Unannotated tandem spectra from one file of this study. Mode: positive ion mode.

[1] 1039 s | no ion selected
m/z | norm. int.
:--- | :---
192.5 | 18
197.4 | 18
203.0 | 27
205.2 | 18
208.2 | 100
211.3 | 18
227.4 | 27
232.0 | 18
268.9 | 27
360.3 | 27

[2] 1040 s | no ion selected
m/z | norm. int.
:--- | :---
186.2 | 67
186.7 | 67
211.2 | 67
212.1 | 67
216.8 | 67
239.5 | 67
251.2 | 67
252.3 | 67
262.9 | 67
318.1 | 100

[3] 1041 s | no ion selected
m/z | norm. int.
:--- | :---
185.3 | 100
186.8 | 40
194.3 | 60
198.0 | 60
202.9 | 40
208.1 | 100
208.5 | 60
208.9 | 40
368.3 | 80
422.1 | 60

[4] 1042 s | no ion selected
m/z | norm. int.
:--- | :---
188.4 | 57
190.5 | 29
201.4 | 29
202.3 | 29
202.5 | 43
208.4 | 29
211.2 | 29
213.1 | 29
213.8 | 29
227.2 | 100

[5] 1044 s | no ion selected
m/z | norm. int.
:--- | :---
185.1 | 40
187.1 | 40
191.9 | 40
199.4 | 40
201.9 | 40
208.2 | 100
211.5 | 60
213.1 | 40
214.0 | 40
232.0 | 40

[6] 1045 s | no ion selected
m/z | norm. int.
:--- | :---
185.2 | 100
185.8 | 67
199.1 | 67
199.4 | 67
223.2 | 100
236.1 | 67
266.2 | 67
299.5 | 67
313.0 | 67
360.4 | 100

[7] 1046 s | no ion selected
m/z | norm. int.
:--- | :---
185.3 | 67
186.3 | 67
202.0 | 67
213.1 | 100
228.0 | 100
291.3 | 100
396.4 | 100
416.3 | 100
419.3 | 100
419.5 | 100

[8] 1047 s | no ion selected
m/z | norm. int.
:--- | :---
188.0 | 100
194.1 | 67
195.4 | 100
201.8 | 67
225.0 | 67
228.2 | 67
255.1 | 100
291.9 | 100
323.3 | 100
352.4 | 100

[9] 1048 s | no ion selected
m/z | norm. int.
:--- | :---
186.3 | 33
189.3 | 50
198.2 | 33
211.2 | 67
211.4 | 50
228.4 | 100
247.2 | 50
252.3 | 50
301.0 | 50
303.3 | 50

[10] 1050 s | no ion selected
m/z | norm. int.
:--- | :---
185.3 | 60
189.1 | 40
197.3 | 40
210.9 | 60
212.0 | 40
228.1 | 60
228.5 | 80
291.9 | 60
333.1 | 60
387.6 | 100

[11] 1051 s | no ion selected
m/z | norm. int.
:--- | :---
197.2 | 12
201.4 | 12
208.0 | 12
217.2 | 18
228.1 | 100
286.0 | 24
286.5 | 18
326.5 | 18
350.3 | 24
418.3 | 18

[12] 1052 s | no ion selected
m/z | norm. int.
:--- | :---
193.4 | 40
219.1 | 60
228.1 | 60
228.4 | 100
242.7 | 60
246.2 | 80
273.5 | 60
274.3 | 60
288.1 | 80
419.6 | 80

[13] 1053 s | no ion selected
m/z | norm. int.
:--- | :---
200.2 | 67
202.1 | 50
227.1 | 50
228.1 | 100
228.4 | 67
240.2 | 50
245.2 | 83
273.2 | 50
338.5 | 67
419.5 | 67

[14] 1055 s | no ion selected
m/z | norm. int.
:--- | :---
202.3 | 75
203.3 | 75
207.9 | 75
211.9 | 75
228.1 | 75
228.3 | 75
228.5 | 75
234.1 | 75
243.2 | 75
338.3 | 100

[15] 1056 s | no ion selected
m/z | norm. int.
:--- | :---
187.5 | 100
227.1 | 100
228.1 | 75
271.3 | 75
282.1 | 75
285.0 | 75
290.9 | 75
299.4 | 75
315.5 | 75
338.4 | 100

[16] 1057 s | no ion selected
m/z | norm. int.
:--- | :---
186.0 | 40
228.3 | 60
228.6 | 60
269.4 | 60
280.5 | 60
281.8 | 100
327.3 | 60
338.3 | 60
339.7 | 80
420.2 | 60

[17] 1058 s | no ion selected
m/z | norm. int.
:--- | :---
253.1 | 100
269.2 | 100
277.4 | 100
315.9 | 100
331.2 | 100
331.5 | 100
338.2 | 100
338.5 | 100
338.7 | 100
372.6 | 100

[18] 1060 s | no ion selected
m/z | norm. int.
:--- | :---
186.2 | 50
189.3 | 50
202.2 | 100
221.2 | 75
236.5 | 100
243.4 | 75
303.1 | 75
313.4 | 75
338.1 | 100
338.4 | 75

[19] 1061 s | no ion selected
m/z | norm. int.
:--- | :---
188.2 | 67
190.7 | 67
198.2 | 100
208.2 | 100
220.2 | 100
250.8 | 100
282.2 | 100
290.2 | 100
317.7 | 100
338.4 | 100

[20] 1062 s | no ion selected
m/z | norm. int.
:--- | :---
186.9 | 40
201.4 | 40
203.0 | 40
208.0 | 60
208.3 | 40
228.3 | 60
230.3 | 60
240.3 | 100
287.9 | 60
338.3 | 80

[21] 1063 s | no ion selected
m/z | norm. int.
:--- | :---
208.2 | 80
232.2 | 60
256.3 | 60
333.4 | 60
338.4 | 80
339.4 | 60
339.7 | 60
351.2 | 60
356.4 | 60
374.7 | 100

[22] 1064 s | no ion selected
m/z | norm. int.
:--- | :---
194.7 | 67
214.1 | 100
229.0 | 67
229.2 | 67
230.5 | 100
246.2 | 67
269.3 | 67
275.2 | 100
289.3 | 67
294.4 | 67

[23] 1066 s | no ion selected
m/z | norm. int.
:--- | :---
187.0 | 75
199.3 | 50
209.3 | 100
228.3 | 50
251.5 | 50
324.3 | 50
325.4 | 75
338.0 | 50
338.4 | 50
356.7 | 50

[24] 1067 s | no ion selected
m/z | norm. int.
:--- | :---
186.1 | 50
191.1 | 50
201.8 | 50
202.3 | 100
229.5 | 100
283.2 | 75
338.2 | 100
380.1 | 75
396.1 | 75
419.3 | 75

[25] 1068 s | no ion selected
m/z | norm. int.
:--- | :---
189.3 | 40
193.7 | 40
195.4 | 40
201.9 | 40
202.3 | 100
241.2 | 80
255.1 | 40
256.9 | 60
338.2 | 60
413.5 | 60

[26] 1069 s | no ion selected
m/z | norm. int.
:--- | :---
195.2 | 67
200.1 | 67
202.0 | 67
202.2 | 100
202.4 | 67
205.3 | 67
208.3 | 67
238.0 | 100
239.1 | 100
302.4 | 100

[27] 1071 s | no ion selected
m/z | norm. int.
:--- | :---
189.2 | 67
195.0 | 67
202.2 | 67
202.4 | 100
203.3 | 67
232.4 | 67
313.2 | 100
351.0 | 100
353.4 | 100
364.2 | 100

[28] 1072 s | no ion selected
m/z | norm. int.
:--- | :---
187.4 | 50
195.0 | 100
196.9 | 50
201.9 | 75
214.6 | 50
228.3 | 75
242.4 | 50
253.4 | 100
289.0 | 100
342.8 | 75

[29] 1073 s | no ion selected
m/z | norm. int.
:--- | :---
201.1 | 40
202.3 | 40
207.7 | 40
207.9 | 40
222.8 | 40
229.0 | 40
233.1 | 60
287.7 | 60
295.0 | 60
386.5 | 100

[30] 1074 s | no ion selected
m/z | norm. int.
:--- | :---
189.1 | 67
202.4 | 67
213.4 | 67
225.5 | 100
228.1 | 67
228.3 | 67
230.0 | 67
269.5 | 67
380.5 | 100
395.5 | 100

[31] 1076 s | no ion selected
m/z | norm. int.
:--- | :---
187.4 | 67
193.1 | 67
202.1 | 67
207.0 | 67
235.0 | 67
243.0 | 67
275.2 | 67
282.9 | 67
340.1 | 100
420.2 | 100

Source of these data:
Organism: Homo sapiens
MS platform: ABI Sciex 5500 QTrap
Sample: method: HILIC, ZIC-HILIC, triple-quadrupole precursor ion scan m/z 85; time: 24 h; medium: RPMI-1640 with 10% dialyzed FBS; material: breast cancer cells; dose: 1 nM; strain: BT-474
Project: Relative concentrations of acylcarnitines in BT-474 cells treated with FASN inhibitors TVB-2640 and TVB-3166
Repository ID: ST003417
